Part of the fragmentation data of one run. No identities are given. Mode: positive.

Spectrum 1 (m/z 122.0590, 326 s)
89.0592 1.00 | 62.9285 0.82 | 64.9267 0.42 | 67.0538 0.41 | 77.0378 0.36 | 91.0533 0.32 | 70.0649 0.32 | 79.0537 0.28
81.0692 0.26 | 71.0855 0.24 | 95.0844 0.24 | 69.0684 0.22 | 87.0437 0.22 | 93.0687 0.21 | 71.0483 0.20 | 73.0283 0.20
83.0848 0.19 | 88.0744 0.18 | 105.0681 0.13 | 107.0841 0.13 | 65.0386 0.12 | 90.9760 0.12

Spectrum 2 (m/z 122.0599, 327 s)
62.9286 1.00 | 89.0592 0.82 | 67.0540 0.44 | 70.0651 0.35 | 77.0380 0.34 | 64.9264 0.33 | 91.0532 0.32 | 81.0692 0.30
69.0690 0.29 | 65.0374 0.23 | 71.0853 0.21 | 73.0283 0.19 | 87.0439 0.19 | 95.0852 0.18 | 93.0691 0.16 | 71.0489 0.16
88.0756 0.15 | 107.0836 0.14 | 79.0525 0.14 | 73.0642 0.14 | 83.0854 0.13 | 109.0997 0.12

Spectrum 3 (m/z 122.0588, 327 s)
62.9286 1.00 | 89.0595 0.76 | 64.9267 0.53 | 77.0382 0.52 | 67.0538 0.52 | 91.0537 0.41 | 79.0542 0.39 | 70.0647 0.38
69.0695 0.38 | 81.0690 0.35 | 87.0432 0.34 | 95.0850 0.32 | 71.0480 0.29 | 73.0280 0.26 | 65.0375 0.23 | 71.0855 0.22
93.0687 0.22 | 73.0644 0.16 | 109.0994 0.15 | 88.0755 0.15 | 60.0443 0.15 | 83.0850 0.14

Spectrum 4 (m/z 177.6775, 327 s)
62.9286 1.00 | 89.0593 0.91 | 67.0537 0.46 | 77.0381 0.37 | 64.9263 0.36 | 91.0537 0.36 | 70.0651 0.34 | 79.0538 0.31
95.0853 0.30 | 81.0697 0.30 | 87.0435 0.27 | 73.0282 0.23 | 69.0693 0.23 | 71.0491 0.22 | 71.0841 0.20 | 65.0378 0.18
93.0689 0.18 | 88.0752 0.17 | 133.0861 0.16 | 109.1003 0.14 | 83.0852 0.13 | 107.0849 0.13

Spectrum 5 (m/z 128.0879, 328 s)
62.9285 1.00 | 89.0590 0.94 | 64.9266 0.56 | 67.0536 0.52 | 70.0646 0.51 | 77.0383 0.46 | 69.0689 0.35 | 91.0539 0.33
87.0440 0.30 | 81.0691 0.30 | 65.0383 0.28 | 73.0281 0.27 | 95.0851 0.24 | 79.0535 0.24 | 71.0487 0.24 | 71.0852 0.21
88.0754 0.21 | 93.0685 0.20 | 109.0999 0.18 | 60.0445 0.17 | 94.0640 0.16 | 105.0687 0.16

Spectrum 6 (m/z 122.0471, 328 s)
62.9225 1.00 | 89.0507 0.93 | 70.0583 0.47 | 64.9203 0.47 | 77.0304 0.44 | 91.0448 0.40 | 67.0474 0.39 | 81.0616 0.38
69.0624 0.34 | 87.0349 0.29 | 71.0423 0.29 | 79.0467 0.27 | 95.0755 0.25 | 73.0208 0.24 | 65.0318 0.23 | 71.0784 0.22
93.0601 0.22 | 88.0668 0.21 | 105.0575 0.17 | 73.0574 0.15 | 109.0892 0.14 | 80.0440 0.13

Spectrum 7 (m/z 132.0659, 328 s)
62.9284 1.00 | 89.0592 0.78 | 64.9264 0.48 | 67.0531 0.43 | 91.0533 0.42 | 70.0648 0.41 | 77.0379 0.40 | 81.0694 0.39
69.0697 0.36 | 79.0538 0.30 | 87.0442 0.27 | 65.0383 0.22 | 71.0492 0.22 | 73.0275 0.19 | 95.0849 0.18 | 88.0752 0.18
71.0852 0.18 | 105.0692 0.17 | 83.0844 0.16 | 73.0643 0.16 | 93.0685 0.15 | 119.0849 0.14

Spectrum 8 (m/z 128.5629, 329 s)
62.9286 1.00 | 89.0591 0.87 | 67.0540 0.43 | 91.0536 0.39 | 64.9268 0.38 | 81.0692 0.36 | 77.0375 0.35 | 87.0433 0.29
79.0542 0.28 | 71.0847 0.28 | 69.0688 0.27 | 93.0681 0.26 | 73.0281 0.25 | 95.0847 0.24 | 70.0648 0.23 | 71.0488 0.22
88.0748 0.20 | 80.0499 0.17 | 109.1008 0.16 | 105.0689 0.16 | 107.0849 0.14 | 121.0988 0.14

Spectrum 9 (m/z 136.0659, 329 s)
62.9284 1.00 | 89.0592 0.62 | 64.9268 0.40 | 77.0381 0.35 | 81.0693 0.35 | 87.0434 0.34 | 91.0540 0.34 | 70.0651 0.32
67.0536 0.32 | 69.0694 0.30 | 71.0847 0.22 | 95.0848 0.20 | 90.9755 0.19 | 83.0845 0.19 | 105.0694 0.18 | 93.0686 0.17
65.0383 0.17 | 73.0275 0.17 | 133.0847 0.17 | 79.0534 0.16 | 71.0487 0.15 | 80.0506 0.14

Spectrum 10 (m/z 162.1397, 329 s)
62.9225 1.00 | 89.0501 0.85 | 64.9206 0.57 | 67.0472 0.54 | 70.0578 0.47 | 77.0306 0.44 | 81.0612 0.40 | 87.0350 0.38
69.0629 0.37 | 79.0458 0.36 | 91.0446 0.35 | 71.0783 0.24 | 105.0582 0.23 | 133.0708 0.22 | 93.0597 0.22 | 95.0751 0.22
83.0770 0.21 | 73.0205 0.20 | 71.0419 0.20 | 88.0656 0.19 | 123.0677 0.18 | 65.0323 0.17

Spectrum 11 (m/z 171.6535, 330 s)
62.9287 1.00 | 89.0593 0.71 | 67.0539 0.44 | 77.0378 0.43 | 64.9266 0.37 | 81.0692 0.33 | 91.0533 0.32 | 70.0650 0.28
69.0694 0.27 | 95.0848 0.25 | 87.0437 0.22 | 71.0856 0.22 | 79.0540 0.21 | 83.0848 0.17 | 133.0860 0.17 | 93.0683 0.16
71.0491 0.16 | 109.1012 0.16 | 73.0282 0.14 | 88.0744 0.14 | 80.0491 0.12 | 94.0641 0.12

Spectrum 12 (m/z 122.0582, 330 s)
62.9287 1.00 | 89.0593 0.86 | 64.9271 0.62 | 67.0538 0.44 | 70.0645 0.40 | 77.0385 0.36 | 81.0688 0.36 | 69.0695 0.35
79.0537 0.31 | 91.0538 0.31 | 95.0850 0.31 | 87.0438 0.27 | 73.0275 0.24 | 105.0690 0.23 | 71.0845 0.22 | 93.0691 0.20
71.0490 0.19 | 83.0846 0.19 | 65.0377 0.18 | 109.1006 0.16 | 107.0845 0.15 | 88.0756 0.13

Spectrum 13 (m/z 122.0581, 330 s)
62.9285 1.00 | 89.0591 0.82 | 69.0693 0.42 | 64.9266 0.42 | 77.0380 0.42 | 67.0537 0.41 | 91.0536 0.38 | 70.0647 0.37
87.0431 0.31 | 95.0847 0.30 | 81.0692 0.28 | 79.0540 0.26 | 73.0276 0.24 | 93.0691 0.24 | 71.0847 0.23 | 88.0746 0.21
71.0486 0.20 | 83.0847 0.19 | 119.0841 0.19 | 109.1010 0.18 | 107.0840 0.18 | 97.0649 0.14

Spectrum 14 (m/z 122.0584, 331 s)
62.9284 1.00 | 89.0591 0.96 | 64.9268 0.49 | 67.0535 0.47 | 91.0537 0.45 | 81.0691 0.43 | 77.0381 0.41 | 73.0279 0.39
69.0693 0.38 | 71.0851 0.33 | 87.0435 0.31 | 95.0850 0.31 | 70.0643 0.30 | 79.0536 0.27 | 93.0687 0.22 | 88.0749 0.20
83.0852 0.20 | 71.0484 0.20 | 109.1003 0.19 | 65.0384 0.17 | 105.0695 0.17 | 73.0642 0.17

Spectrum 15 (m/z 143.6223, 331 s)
62.9288 1.00 | 89.0593 0.90 | 64.9270 0.39 | 77.0380 0.36 | 70.0646 0.36 | 81.0692 0.35 | 67.0535 0.34 | 71.0849 0.31
91.0536 0.30 | 69.0690 0.30 | 87.0439 0.28 | 79.0532 0.27 | 95.0849 0.26 | 133.0860 0.20 | 65.0381 0.20 | 71.0488 0.19
83.0850 0.18 | 93.0692 0.17 | 73.0283 0.17 | 90.9748 0.13 | 105.0684 0.13 | 109.1002 0.13

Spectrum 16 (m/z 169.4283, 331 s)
62.9287 1.00 | 89.0591 0.84 | 64.9266 0.49 | 77.0384 0.44 | 67.0538 0.34 | 81.0690 0.33 | 87.0439 0.31 | 69.0695 0.30
91.0535 0.28 | 79.0533 0.26 | 71.0483 0.24 | 70.0650 0.23 | 71.0850 0.23 | 73.0274 0.23 | 95.0844 0.23 | 65.0377 0.19
133.0854 0.19 | 93.0688 0.19 | 83.0850 0.17 | 109.1006 0.14 | 88.0748 0.12 | 105.0683 0.12

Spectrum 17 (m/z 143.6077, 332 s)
62.9228 1.00 | 89.0511 0.89 | 77.0311 0.43 | 64.9204 0.41 | 67.0478 0.37 | 70.0583 0.34 | 91.0456 0.32 | 95.0763 0.30
87.0358 0.30 | 81.0616 0.29 | 71.0784 0.28 | 69.0632 0.28 | 79.0470 0.24 | 73.0211 0.24 | 65.0318 0.22 | 71.0422 0.21
88.0667 0.18 | 133.0722 0.17 | 94.0561 0.15 | 105.0593 0.15 | 93.0603 0.15 | 107.0740 0.14

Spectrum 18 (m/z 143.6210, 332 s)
62.9282 1.00 | 89.0591 0.93 | 70.0649 0.49 | 77.0384 0.48 | 64.9269 0.48 | 67.0536 0.38 | 91.0540 0.36 | 81.0687 0.35
69.0695 0.34 | 87.0436 0.33 | 71.0850 0.30 | 95.0846 0.24 | 79.0536 0.24 | 93.0689 0.24 | 73.0281 0.21 | 71.0486 0.20
65.0378 0.19 | 133.0848 0.19 | 107.0846 0.17 | 109.1004 0.15 | 72.0800 0.15 | 90.9761 0.14

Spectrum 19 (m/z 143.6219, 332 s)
62.9287 1.00 | 89.0591 0.85 | 64.9267 0.39 | 67.0538 0.36 | 77.0377 0.33 | 81.0685 0.30 | 70.0648 0.28 | 91.0540 0.28
79.0535 0.28 | 93.0688 0.24 | 69.0693 0.24 | 95.0849 0.24 | 71.0852 0.22 | 65.0382 0.20 | 73.0282 0.19 | 105.0688 0.19
87.0438 0.18 | 71.0487 0.18 | 107.0839 0.15 | 88.0752 0.15 | 133.0856 0.13 | 83.0851 0.11

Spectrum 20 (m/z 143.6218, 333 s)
62.9285 1.00 | 89.0590 0.97 | 64.9268 0.45 | 77.0378 0.43 | 67.0537 0.42 | 69.0699 0.33 | 81.0688 0.31 | 91.0537 0.30
70.0654 0.30 | 79.0540 0.29 | 73.0278 0.29 | 71.0846 0.26 | 87.0441 0.25 | 133.0855 0.23 | 95.0851 0.23 | 93.0689 0.23
71.0485 0.21 | 65.0382 0.20 | 83.0849 0.17 | 105.0690 0.17 | 109.1003 0.15 | 107.0832 0.14

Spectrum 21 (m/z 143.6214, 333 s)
62.9285 1.00 | 89.0590 0.90 | 64.9266 0.41 | 77.0378 0.41 | 67.0538 0.40 | 70.0648 0.33 | 91.0534 0.30 | 81.0689 0.29
69.0695 0.29 | 79.0539 0.27 | 87.0434 0.27 | 71.0488 0.25 | 71.0853 0.22 | 95.0848 0.22 | 93.0691 0.21 | 133.0847 0.21
73.0272 0.20 | 109.0999 0.17 | 65.0382 0.15 | 97.0644 0.14 | 107.0838 0.13 | 80.0503 0.12

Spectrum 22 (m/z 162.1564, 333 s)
89.0592 1.00 | 62.9285 0.98 | 70.0652 0.43 | 64.9265 0.39 | 77.0382 0.39 | 91.0542 0.37 | 95.0843 0.34 | 67.0537 0.34
69.0688 0.33 | 81.0688 0.33 | 79.0538 0.32 | 133.0859 0.29 | 73.0277 0.27 | 107.0852 0.25 | 65.0377 0.24 | 87.0438 0.24
71.0848 0.23 | 83.0854 0.21 | 85.1005 0.20 | 88.0752 0.19 | 71.0483 0.18 | 93.0695 0.17

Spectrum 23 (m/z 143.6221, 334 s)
89.0593 1.00 | 62.9284 0.98 | 64.9269 0.43 | 67.0537 0.43 | 70.0644 0.38 | 77.0382 0.38 | 81.0696 0.34 | 87.0436 0.31
71.0850 0.29 | 69.0697 0.28 | 79.0538 0.27 | 73.0277 0.25 | 91.0537 0.23 | 133.0861 0.22 | 71.0489 0.21 | 109.1004 0.19
83.0844 0.19 | 90.9769 0.17 | 93.0691 0.17 | 95.0848 0.16 | 105.0685 0.14 | 88.0746 0.14

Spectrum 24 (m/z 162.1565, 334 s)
89.0592 1.00 | 62.9285 0.93 | 64.9265 0.45 | 70.0650 0.44 | 81.0690 0.38 | 91.0537 0.35 | 77.0381 0.34 | 69.0692 0.31
79.0538 0.29 | 71.0848 0.29 | 67.0539 0.29 | 87.0435 0.28 | 73.0275 0.26 | 95.0844 0.24 | 71.0484 0.22 | 93.0690 0.22
105.0690 0.19 | 133.0866 0.18 | 65.0375 0.16 | 60.0440 0.15 | 88.0750 0.15 | 109.1008 0.14

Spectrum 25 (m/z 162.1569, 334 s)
62.9284 1.00 | 89.0595 0.91 | 77.0380 0.42 | 64.9268 0.41 | 70.0647 0.39 | 67.0539 0.35 | 91.0536 0.34 | 81.0695 0.32
69.0695 0.30 | 71.0851 0.30 | 87.0430 0.25 | 95.0849 0.25 | 71.0492 0.24 | 79.0536 0.23 | 83.0851 0.22 | 93.0693 0.21
133.0853 0.20 | 88.0748 0.17 | 105.0688 0.17 | 65.0380 0.17 | 73.0281 0.15 | 85.1004 0.15

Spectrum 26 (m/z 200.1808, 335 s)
62.9285 1.00 | 89.0592 0.93 | 67.0535 0.58 | 77.0379 0.46 | 70.0648 0.39 | 64.9265 0.38 | 69.0696 0.34 | 87.0439 0.29
81.0688 0.27 | 91.0537 0.26 | 73.0285 0.26 | 95.0842 0.26 | 71.0847 0.23 | 133.0859 0.23 | 93.0691 0.21 | 79.0539 0.21
71.0487 0.18 | 83.0851 0.18 | 88.0755 0.16 | 123.0797 0.16 | 105.0685 0.15 | 60.0439 0.15

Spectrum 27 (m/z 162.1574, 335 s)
89.0592 1.00 | 62.9284 0.89 | 77.0381 0.44 | 64.9268 0.39 | 91.0533 0.34 | 67.0533 0.31 | 81.0688 0.31 | 70.0647 0.31
71.0851 0.29 | 87.0433 0.28 | 79.0536 0.24 | 93.0687 0.23 | 95.0845 0.22 | 69.0691 0.21 | 71.0489 0.20 | 65.0378 0.20
109.1000 0.19 | 133.0849 0.19 | 88.0754 0.17 | 105.0696 0.16 | 73.0282 0.16 | 85.1005 0.15

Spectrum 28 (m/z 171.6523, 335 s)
89.0592 1.00 | 62.9283 0.87 | 77.0380 0.47 | 81.0694 0.39 | 64.9265 0.37 | 67.0536 0.36 | 70.0651 0.36 | 91.0537 0.34
87.0433 0.31 | 79.0543 0.29 | 71.0851 0.28 | 93.0695 0.25 | 69.0695 0.25 | 95.0848 0.24 | 71.0485 0.22 | 73.0282 0.21
133.0853 0.21 | 105.0692 0.19 | 88.0748 0.17 | 83.0845 0.17 | 107.0849 0.16 | 85.1003 0.16

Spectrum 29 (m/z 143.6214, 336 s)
62.9285 1.00 | 89.0591 0.87 | 81.0696 0.49 | 64.9270 0.46 | 77.0379 0.37 | 69.0696 0.36 | 70.0647 0.36 | 87.0438 0.35
67.0538 0.34 | 91.0538 0.34 | 79.0538 0.29 | 95.0844 0.27 | 71.0849 0.26 | 88.0751 0.25 | 71.0487 0.21 | 83.0847 0.21
73.0281 0.19 | 93.0686 0.17 | 105.0691 0.15 | 133.0864 0.15 | 85.1013 0.14 | 90.9759 0.14

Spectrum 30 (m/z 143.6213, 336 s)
62.9287 1.00 | 89.0591 0.84 | 77.0381 0.47 | 64.9267 0.43 | 70.0644 0.37 | 81.0694 0.35 | 69.0696 0.33 | 67.0538 0.33
91.0536 0.33 | 95.0842 0.32 | 79.0536 0.31 | 71.0850 0.30 | 73.0279 0.26 | 71.0481 0.25 | 133.0849 0.21 | 109.1007 0.21
65.0381 0.21 | 87.0438 0.20 | 93.0689 0.19 | 83.0489 0.17 | 88.0751 0.17 | 85.0995 0.17

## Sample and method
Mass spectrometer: 6540 Q-TOF LC/MS
Preparation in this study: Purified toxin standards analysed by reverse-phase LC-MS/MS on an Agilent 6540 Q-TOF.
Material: azaspiracid AZA-8
Run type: standard
Study: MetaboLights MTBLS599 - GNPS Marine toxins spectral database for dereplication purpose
